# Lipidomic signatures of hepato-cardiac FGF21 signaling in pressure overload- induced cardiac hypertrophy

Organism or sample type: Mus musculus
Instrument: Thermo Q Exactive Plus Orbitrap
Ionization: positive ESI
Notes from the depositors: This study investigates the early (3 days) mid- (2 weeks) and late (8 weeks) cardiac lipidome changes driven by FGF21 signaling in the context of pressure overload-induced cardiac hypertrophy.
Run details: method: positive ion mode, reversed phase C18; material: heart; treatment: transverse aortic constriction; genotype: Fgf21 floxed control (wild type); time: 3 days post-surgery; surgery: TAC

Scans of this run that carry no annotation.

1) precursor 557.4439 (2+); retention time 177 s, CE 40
81.0704 3.2
95.0859 4.1
112.0283 19.5
131.0014 10.7
149.0118 11.3
223.0484 10.1
245.1577 6.2
323.2243 10.3
341.2357 21.9
359.2456 7.6
378.2881 100.0
378.7902 20.7
415.2711 4.5

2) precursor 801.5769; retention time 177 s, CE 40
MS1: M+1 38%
56.9657 15.5
71.9525 3.9
131.0014 3.5
149.0123 3.5
323.2246 42.6
341.2355 100.0
359.2461 25.0
364.2525 4.4
383.2816 5.0
397.2616 12.0
415.2730 10.3
443.2666 55.0
663.5235 5.0
681.5311 4.4

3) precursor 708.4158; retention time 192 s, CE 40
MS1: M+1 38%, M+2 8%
88.1126 100.0

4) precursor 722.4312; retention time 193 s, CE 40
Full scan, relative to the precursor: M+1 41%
60.0816 6.7
85.1017 3.6
102.1281 100.0

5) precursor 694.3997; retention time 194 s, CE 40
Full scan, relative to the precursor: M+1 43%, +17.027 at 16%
74.0971 100.0

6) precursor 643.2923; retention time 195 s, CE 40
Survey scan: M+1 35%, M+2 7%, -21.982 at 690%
65.9920 7.7
89.0599 9.8
318.0500 9.3
510.6200 7.5
643.2900 100.0

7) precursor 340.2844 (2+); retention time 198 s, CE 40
57.0708 8.1
58.0660 68.0
62.0609 5.4
67.0551 4.9
81.0705 23.1
84.0814 12.4
95.0860 5.3
102.0918 18.1
123.1169 34.0
140.1429 7.1
212.1638 4.6
258.1696 27.5
283.2624 35.3
284.2664 4.1
340.2843 100.0
380.2794 2.8
397.3045 6.0
540.4256 3.4

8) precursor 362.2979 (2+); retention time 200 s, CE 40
57.0708 7.0
58.0660 6.6
62.0609 11.6
67.0551 4.6
81.0705 25.3
84.0813 15.3
95.0860 5.6
102.0917 99.6
120.0886 3.5
123.1169 29.8
128.1069 4.7
283.2625 33.6
284.2656 3.8
302.1955 14.5
340.3204 26.7
362.2969 100.0
441.3286 3.1
540.4236 6.8

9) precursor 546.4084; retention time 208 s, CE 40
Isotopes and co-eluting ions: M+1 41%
51.9777 3.5
88.1126 100.0
102.1280 3.9

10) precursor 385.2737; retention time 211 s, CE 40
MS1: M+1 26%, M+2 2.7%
55.0552 20.8
57.0345 17.4
67.0550 78.2
69.0708 10.7
79.0549 73.3
81.0706 40.7
91.0548 90.7
93.0704 50.2
95.0500 10.6
95.0861 32.3
105.0702 40.3
107.0857 14.1
117.0702 20.6
119.0860 30.7
131.0857 21.5
133.1013 14.7
145.1010 11.7
385.2722 100.0

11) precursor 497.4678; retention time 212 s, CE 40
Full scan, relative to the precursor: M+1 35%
68.4089 3.8
88.1126 100.0

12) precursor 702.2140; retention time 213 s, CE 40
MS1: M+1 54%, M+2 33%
73.0475 74.5
91.0579 100.0
149.0447 13.4
167.0553 15.8
223.0630 28.3
225.0421 51.6
227.0218 14.1
266.9980 13.1
268.9781 28.2
281.0505 11.5
283.0301 15.0
285.0090 46.3
299.0606 47.0
355.0693 88.6
359.0274 33.3
371.1006 36.7
429.0881 32.8
445.1185 14.3

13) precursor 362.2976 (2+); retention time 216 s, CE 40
57.0708 15.9
58.0660 14.6
81.0704 20.0
84.0812 12.1
85.0655 12.5
91.0545 6.6
102.0916 28.0
119.0855 13.0
120.0890 7.8
123.1167 20.9
145.0492 11.9
202.1067 27.5
283.2625 38.4
302.1960 6.4
312.2528 39.1
312.7535 8.4
340.3196 24.9
362.2968 100.0

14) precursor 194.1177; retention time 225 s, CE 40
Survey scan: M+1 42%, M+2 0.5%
58.0659 22.1
68.9728 4.9
68.9760 5.2
107.0495 13.2
124.0763 3.2
133.0647 5.2
135.0439 74.6
148.1119 3.3
149.0600 4.8
176.1064 3.2
194.1173 100.0

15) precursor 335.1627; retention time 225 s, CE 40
51.9949 84.2
64.0812 86.6
64.0846 92.6
115.0551 100.0
174.8058 86.5

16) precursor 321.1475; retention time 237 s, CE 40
60.0815 66.3
62.0488 45.2
69.0317 100.0
88.1124 98.2
171.1384 96.6
303.1377 64.6

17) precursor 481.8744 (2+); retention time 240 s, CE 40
67.0549 4.0
79.0547 3.1
81.0705 29.3
84.0813 24.5
95.0858 5.1
102.0918 28.7
123.1169 27.1
140.1432 15.0
145.0495 13.6
166.1587 3.0
171.1254 2.9
202.1071 26.9
258.1690 4.1
283.2624 32.0
340.3204 28.0
341.2429 3.9
481.8725 100.0
541.3476 11.9

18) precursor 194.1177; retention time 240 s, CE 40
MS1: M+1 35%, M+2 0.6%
58.0660 19.4
107.0493 10.6
124.0757 3.6
133.0644 4.5
134.0969 3.8
135.0440 81.4
148.1118 3.8
149.0602 2.9
153.9317 2.7
176.1072 9.3
194.1172 100.0

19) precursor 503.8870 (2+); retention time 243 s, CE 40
81.0704 18.0
84.0813 26.6
88.1123 5.3
95.0860 4.7
102.0916 100.0
123.1168 21.5
128.1070 4.3
145.0493 8.0
202.1069 14.5
283.2624 22.5
284.1848 4.4
340.3201 25.6
503.8853 80.8
585.3726 7.2
823.6052 6.6

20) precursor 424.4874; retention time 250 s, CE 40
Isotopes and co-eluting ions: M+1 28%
57.0707 5.2
71.0862 2.8
88.1124 6.6
89.0600 4.2
165.0915 3.4
228.2684 4.9
239.1488 4.0
424.4860 100.0

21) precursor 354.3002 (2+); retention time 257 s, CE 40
57.0707 8.1
58.0660 66.8
59.0499 9.6
62.0607 5.0
67.0549 6.9
71.0862 4.4
81.0705 22.8
84.0813 11.5
87.0446 4.9
102.0917 17.9
103.0757 40.6
123.1170 29.8
140.1432 8.0
258.1698 26.9
311.2940 28.5
354.2995 100.0
368.3508 13.6
397.3047 4.7

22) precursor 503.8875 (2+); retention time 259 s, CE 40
81.0705 17.7
84.0814 23.8
85.0655 3.5
88.1127 2.9
95.0860 3.5
102.0917 24.9
123.1170 19.1
128.1070 2.7
145.0494 10.2
184.1692 8.7
202.1071 18.6
283.2627 24.0
284.1854 6.5
285.1809 4.1
340.3203 24.9
453.8416 8.4
503.8858 100.0
585.3730 8.7

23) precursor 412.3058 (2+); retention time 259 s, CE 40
58.0658 5.7
81.0706 31.0
84.0814 16.7
88.1127 10.2
95.0858 7.8
99.0443 10.2
102.0917 28.4
102.1281 5.0
123.1168 36.3
145.0491 38.7
202.1070 58.6
228.1225 6.2
283.2631 37.1
340.3207 25.2
402.2103 8.8
412.3049 100.0
540.4242 9.4
541.3517 6.2

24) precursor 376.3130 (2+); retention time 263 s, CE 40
57.0708 7.0
58.0658 5.2
62.0610 10.1
68.4932 4.0
81.0705 26.0
84.0814 15.5
95.0859 5.2
102.0917 100.0
123.1169 31.7
128.1070 5.6
234.1778 3.1
302.1954 15.4
311.2937 30.2
312.2967 4.2
368.3516 22.9
376.3129 95.7
441.3306 3.4
568.4578 4.9

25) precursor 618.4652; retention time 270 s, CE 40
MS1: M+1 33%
60.0234 3.8
87.9984 3.6
88.1126 100.0
92.1049 3.9
101.9074 3.7
102.1289 3.8
132.8738 3.8
223.2735 4.5
384.7334 4.5
547.1632 4.7

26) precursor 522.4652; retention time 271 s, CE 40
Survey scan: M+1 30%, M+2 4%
88.1126 100.0

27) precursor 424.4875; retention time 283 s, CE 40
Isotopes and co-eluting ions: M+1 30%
57.0706 7.0
60.0817 2.1
71.0861 2.8
88.1124 6.6
89.0601 3.1
226.9031 1.9
228.2684 5.1
239.1480 3.0
411.9622 1.9
424.4859 100.0

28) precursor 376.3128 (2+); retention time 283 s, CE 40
57.0707 16.3
58.0659 11.7
67.0548 8.9
81.0704 20.4
84.0812 15.7
85.0654 13.8
88.1125 7.2
102.0917 29.8
123.1170 19.5
140.1433 8.6
145.0493 17.9
202.1069 29.7
302.1948 8.2
311.2940 38.3
326.2688 39.9
326.7705 8.3
368.3516 27.2
376.3126 100.0

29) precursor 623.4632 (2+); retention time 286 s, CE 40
91.0547 10.0
93.0704 5.8
95.0859 12.9
102.0916 21.6
123.1170 25.9
131.0851 5.1
140.1433 11.9
145.0495 17.0
202.1072 27.2
258.1707 4.9
283.2628 16.3
284.1860 7.5
285.1803 4.7
312.7144 10.8
340.3212 23.1
495.3397 8.1
623.4590 100.0
824.5169 5.4

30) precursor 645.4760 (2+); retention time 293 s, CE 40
95.0858 3.2
102.0917 72.1
123.1170 15.4
128.1070 3.6
145.0493 5.2
166.1588 2.3
202.1071 11.7
283.2622 19.2
284.1843 5.7
285.1813 4.8
340.3202 24.6
645.4753 100.0
868.5425 4.0
1106.7681 5.9

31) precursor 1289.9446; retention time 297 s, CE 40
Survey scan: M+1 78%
95.0862 1.7
99.0448 1.4
102.0917 38.7
123.1168 6.2
128.1068 3.3
145.0493 4.1
166.1599 1.4
202.1071 7.4
283.2626 13.9
340.3200 12.3
385.2725 1.6
467.3464 2.4
623.5028 1.8
705.5803 1.7
750.5345 1.6
906.6685 2.0
1106.7776 1.5
1289.9429 100.0

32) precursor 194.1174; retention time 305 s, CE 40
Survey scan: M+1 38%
58.0660 21.3
69.9648 4.4
75.0854 2.8
107.0493 13.3
135.0439 89.5
148.1116 3.2
149.0595 3.9
152.0706 3.8
176.1073 4.0
194.1173 100.0

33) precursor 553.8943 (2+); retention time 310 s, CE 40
79.0549 8.2
81.0706 28.4
84.0814 38.0
88.1125 6.4
95.0861 5.1
99.0444 10.6
101.0237 5.5
102.0918 42.9
123.1167 23.4
145.0495 62.6
202.1071 93.1
228.1238 7.8
283.2622 41.3
290.8697 5.2
340.3200 34.7
553.8940 100.0
685.3917 10.8
823.5931 14.1

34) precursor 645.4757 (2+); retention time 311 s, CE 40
89.0605 2.4
95.0857 2.9
102.0917 27.1
123.1168 17.1
128.1069 2.6
145.0495 8.7
166.1588 2.5
184.1694 10.3
202.1069 16.5
227.1388 2.4
283.2624 20.1
284.1843 4.8
285.1806 5.7
340.3202 26.4
494.8793 8.3
595.4314 2.5
645.4755 100.0
868.5517 3.2

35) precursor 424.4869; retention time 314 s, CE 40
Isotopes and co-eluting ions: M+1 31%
51.0675 2.1
57.0705 7.1
71.0858 3.3
88.1126 6.4
89.0600 4.4
228.2684 4.7
239.1488 2.8
395.8517 2.1
395.9030 2.5
424.4861 100.0

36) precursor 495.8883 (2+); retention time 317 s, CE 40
81.0705 18.8
84.0814 16.2
95.0859 4.0
99.0443 2.2
102.0917 23.0
123.1169 18.8
140.1430 10.4
145.0492 10.1
202.1071 18.5
258.1693 3.3
283.1740 2.2
311.2935 19.5
341.2428 3.9
368.3516 19.7
369.3557 2.2
495.8882 100.0
541.3474 7.8
851.6364 2.8

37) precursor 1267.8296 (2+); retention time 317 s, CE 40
184.0731 4.8
669.4863 29.8
670.4885 9.0
793.4744 35.6
794.4799 10.8
852.5449 100.0
853.5468 38.3
1267.8313 12.5
1682.1162 9.8
1683.1089 15.1
1684.1035 3.3

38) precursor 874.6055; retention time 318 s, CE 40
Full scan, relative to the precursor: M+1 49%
64.9410 4.2
71.0738 8.9
86.0970 32.7
98.9843 4.9
125.0002 19.9
184.0732 100.0
218.9773 4.4
239.9986 4.1
241.7269 3.8
727.6606 4.5
730.1814 4.4
830.5737 8.2

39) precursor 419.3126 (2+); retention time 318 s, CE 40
71.0863 13.7
81.0704 31.5
84.0813 24.8
95.0857 7.6
99.0445 16.2
102.0917 33.8
115.0392 9.9
123.1169 41.2
149.0235 16.2
159.0650 27.5
202.1073 10.0
216.1226 48.1
283.2622 37.7
312.2531 15.5
340.3204 31.2
341.3235 7.8
416.2263 12.0
419.3126 100.0

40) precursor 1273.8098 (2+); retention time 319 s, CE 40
184.0731 96.8
198.0881 12.7
502.3297 38.3
503.3336 9.7
550.3286 89.0
551.3337 19.4
647.5058 15.5
830.5620 14.5
950.5533 11.6
951.0530 11.9
1110.1925 14.6
1133.6836 23.7
1134.1888 27.5
1167.7267 12.0
1273.8280 100.0
1997.3041 20.6
1998.2832 21.2
2046.2771 9.7

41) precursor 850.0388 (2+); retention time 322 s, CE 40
124.9993 43.2
163.0146 24.6
184.0732 100.0
367.1964 26.9
502.3254 66.6
550.3279 69.9
551.3270 23.4
621.4930 27.6
647.5074 17.3
685.9269 21.8
709.9301 35.6
850.0377 86.6
868.5189 19.4
992.5078 24.1
1148.7542 33.3
1149.7318 17.6
1196.7513 22.0
1197.7451 17.8

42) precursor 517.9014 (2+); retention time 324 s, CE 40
81.0704 19.7
84.0812 26.7
88.1127 4.3
95.0859 4.4
96.5806 5.5
99.0446 4.7
102.0917 100.0
102.1279 4.3
123.1167 20.5
128.1070 6.5
145.0496 7.1
202.1069 15.6
311.2933 24.7
368.3524 21.3
369.3546 4.3
517.9011 79.2
585.3735 7.9
851.6349 7.3

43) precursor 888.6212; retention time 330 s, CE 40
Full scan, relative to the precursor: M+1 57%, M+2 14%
71.0736 3.2
86.0969 29.1
98.9845 4.4
124.9998 20.0
184.0730 100.0
830.5667 12.0

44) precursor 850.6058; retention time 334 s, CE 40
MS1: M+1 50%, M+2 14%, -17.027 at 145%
60.0816 3.7
71.0736 3.6
86.0969 29.8
98.9846 3.4
124.9999 19.8
184.0730 100.0
792.5496 8.8

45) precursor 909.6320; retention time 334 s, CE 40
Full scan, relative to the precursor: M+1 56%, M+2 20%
88.1126 100.0
184.0730 5.8
623.5021 3.6

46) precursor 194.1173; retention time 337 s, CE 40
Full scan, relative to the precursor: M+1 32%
58.0660 21.5
107.0493 18.4
134.0959 4.0
135.0440 87.6
148.1118 3.9
149.0594 4.2
152.0700 3.4
176.1069 3.6
194.1172 100.0

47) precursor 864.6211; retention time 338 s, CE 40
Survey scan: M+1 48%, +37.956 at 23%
60.0816 4.7
71.0737 4.3
86.0969 30.8
98.9846 3.1
124.9999 20.4
184.0730 100.0
806.5635 8.3

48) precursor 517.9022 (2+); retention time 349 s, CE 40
81.0705 24.2
84.0814 34.0
85.0654 6.4
88.1125 3.7
95.0861 6.0
102.0917 29.1
123.1169 24.7
145.0495 16.2
184.1691 9.1
202.1071 28.5
284.1847 6.7
285.1814 5.0
311.2938 32.2
368.3513 26.5
369.3546 4.5
467.8563 10.6
517.9014 100.0
585.3741 7.0

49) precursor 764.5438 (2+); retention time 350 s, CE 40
109.1017 4.4
124.9999 10.1
184.0731 65.6
575.5026 100.0
623.4983 14.1

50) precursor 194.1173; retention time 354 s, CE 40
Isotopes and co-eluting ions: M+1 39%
57.0856 2.9
58.0659 23.2
107.0494 17.6
135.0439 89.7
148.1119 5.6
149.0591 6.8
152.0701 3.8
162.0910 3.2
173.8634 3.5
176.1072 3.6
194.1172 100.0

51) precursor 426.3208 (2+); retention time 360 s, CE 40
81.0705 26.2
84.0814 14.7
88.1126 14.1
99.0445 8.0
101.0237 5.4
102.0917 26.7
123.1169 19.2
140.1430 6.4
145.0496 21.9
184.1322 5.5
202.1070 40.2
228.1237 4.9
311.2939 27.4
326.2682 100.0
326.7700 18.3
368.3528 13.0
426.3213 31.2
582.1750 4.8

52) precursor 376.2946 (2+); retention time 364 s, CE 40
57.0706 8.1
58.0659 6.8
60.0815 6.7
73.0291 42.7
81.0705 29.5
84.0814 18.7
88.1124 5.7
95.0858 7.3
102.0916 26.0
123.1170 39.3
130.0862 92.9
156.1021 4.4
283.2624 37.7
330.1899 7.3
340.3205 36.0
341.3238 4.1
376.2942 100.0
540.4219 19.4

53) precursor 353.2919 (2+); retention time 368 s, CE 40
57.0707 4.8
58.0659 10.6
69.0707 5.2
81.0704 10.7
84.0812 10.9
95.0861 5.2
99.0444 4.7
102.0917 11.5
109.1016 4.6
123.1170 7.0
140.1435 7.2
145.0491 16.6
202.1069 29.2
283.2625 18.5
312.2526 100.0
312.7536 22.0
340.3199 5.4
341.2430 4.1

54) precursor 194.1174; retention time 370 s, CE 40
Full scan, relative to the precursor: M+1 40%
58.0660 24.1
107.0496 14.6
133.0643 3.6
134.1632 2.7
135.0438 82.5
149.0600 3.0
152.0704 5.7
176.1066 4.5
194.1172 100.0

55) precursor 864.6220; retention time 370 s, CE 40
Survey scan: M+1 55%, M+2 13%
60.0815 4.2
71.0735 3.8
86.0969 31.9
98.9845 3.8
124.9998 21.6
184.0730 100.0
806.5557 9.3

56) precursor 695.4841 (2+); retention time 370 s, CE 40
99.0445 8.1
101.0239 2.7
102.0916 22.5
123.1170 14.6
128.1068 3.0
145.0493 27.5
202.1070 51.7
203.1098 2.7
228.1223 3.0
283.2621 19.0
284.1861 2.5
340.3201 22.0
341.3257 2.0
366.3357 2.5
425.7693 2.0
695.4844 100.0
968.5612 4.2
1106.7700 7.1

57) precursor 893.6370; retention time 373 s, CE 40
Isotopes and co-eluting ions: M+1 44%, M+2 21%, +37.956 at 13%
86.0967 3.6
88.1126 100.0
102.0556 4.6
128.1066 3.0
184.0735 3.8

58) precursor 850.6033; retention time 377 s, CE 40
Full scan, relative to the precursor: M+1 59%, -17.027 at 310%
60.0815 4.2
86.0969 29.0
102.0550 3.0
124.9999 19.3
184.0730 100.0
806.5654 6.5

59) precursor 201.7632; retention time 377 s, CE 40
50.5648 42.6
52.1120 40.1
86.0970 100.0

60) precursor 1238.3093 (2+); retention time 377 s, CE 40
184.0731 34.9
478.3277 17.7
497.2298 4.9
550.3267 28.6
551.3330 9.9
623.5027 5.7
806.5709 7.7
807.5710 4.5
926.5634 6.0
927.0513 4.8
1047.5579 3.7
1109.6830 9.2
1110.1796 13.1
1119.7257 4.4
1238.3083 100.0
1925.2791 8.4
1926.2659 6.9
1998.2810 4.8

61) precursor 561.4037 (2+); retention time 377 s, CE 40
81.0705 55.1
84.0814 75.0
99.0445 25.2
102.0917 67.8
115.0391 14.5
123.1168 50.5
145.0497 20.1
159.0656 29.3
202.1073 29.2
216.1227 48.1
283.2623 54.7
284.1850 12.5
284.2660 10.8
340.3200 51.0
341.3229 12.5
453.8402 10.7
561.4024 100.0
824.6122 9.9

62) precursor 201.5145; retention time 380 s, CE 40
57.0944 71.9
69.6312 100.0
86.0970 82.0
99.3030 77.0

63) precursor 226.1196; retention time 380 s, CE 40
86.0969 54.8
109.0654 18.9
124.9997 45.3
184.0728 100.0
226.1208 32.7

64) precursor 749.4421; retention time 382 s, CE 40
184.0738 100.0
237.7546 37.0
390.3841 37.0
626.2585 37.6

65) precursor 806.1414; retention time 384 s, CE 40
60.0816 4.7
86.0969 24.4
124.9998 17.2
184.0730 100.0

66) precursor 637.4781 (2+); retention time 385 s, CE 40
96.5877 4.4
102.0918 16.1
123.1169 13.6
140.1432 10.1
145.0496 14.6
171.1255 4.2
202.1070 27.3
258.1710 2.8
284.1865 3.9
311.2932 15.0
312.7128 5.2
341.2421 5.9
353.7517 4.4
368.3516 17.8
369.3545 2.8
495.3395 10.1
637.4780 100.0
824.5219 5.7

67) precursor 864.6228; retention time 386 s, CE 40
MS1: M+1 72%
60.0816 4.3
71.0737 3.8
86.0970 29.2
98.9847 3.3
124.9998 20.7
184.0731 100.0
806.5685 12.4

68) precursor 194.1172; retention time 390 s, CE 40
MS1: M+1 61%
58.0660 20.7
63.0396 3.4
87.0857 3.9
93.9364 4.9
107.0493 20.3
135.0438 91.2
148.1122 6.6
149.0594 10.4
176.1068 5.2
189.8862 4.2
194.1170 100.0

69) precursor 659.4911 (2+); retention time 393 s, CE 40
95.0860 4.3
102.0917 73.8
123.1171 16.3
128.1069 3.5
145.0492 7.3
166.1591 2.5
202.1071 14.0
284.1851 6.0
285.1822 3.2
311.2937 18.7
368.3515 24.2
369.3542 2.5
659.4916 100.0
868.5372 3.9
1134.8007 6.6
1135.8085 2.5

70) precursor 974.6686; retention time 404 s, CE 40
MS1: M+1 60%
88.1126 100.0
627.5322 5.3

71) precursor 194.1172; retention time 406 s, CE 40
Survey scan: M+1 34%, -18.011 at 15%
58.0660 19.9
107.0491 12.8
134.0961 4.5
135.0438 88.6
176.1064 3.5
194.1172 100.0

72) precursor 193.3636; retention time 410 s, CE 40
51.1921 28.1
68.3564 100.0
68.3605 49.0
87.4384 27.6
91.0552 25.2
96.5806 69.8
116.1579 27.4
132.7210 34.6

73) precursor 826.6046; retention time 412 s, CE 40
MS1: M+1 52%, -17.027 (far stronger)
69.9421 4.6
71.0732 4.9
86.0969 27.4
88.9687 4.3
124.9999 20.2
136.1484 5.1
184.0730 100.0
188.1530 4.9
198.7660 4.5
665.4228 5.3
782.5587 6.2

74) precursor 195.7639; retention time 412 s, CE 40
122.9280 53.5
136.0759 100.0
178.1221 73.3
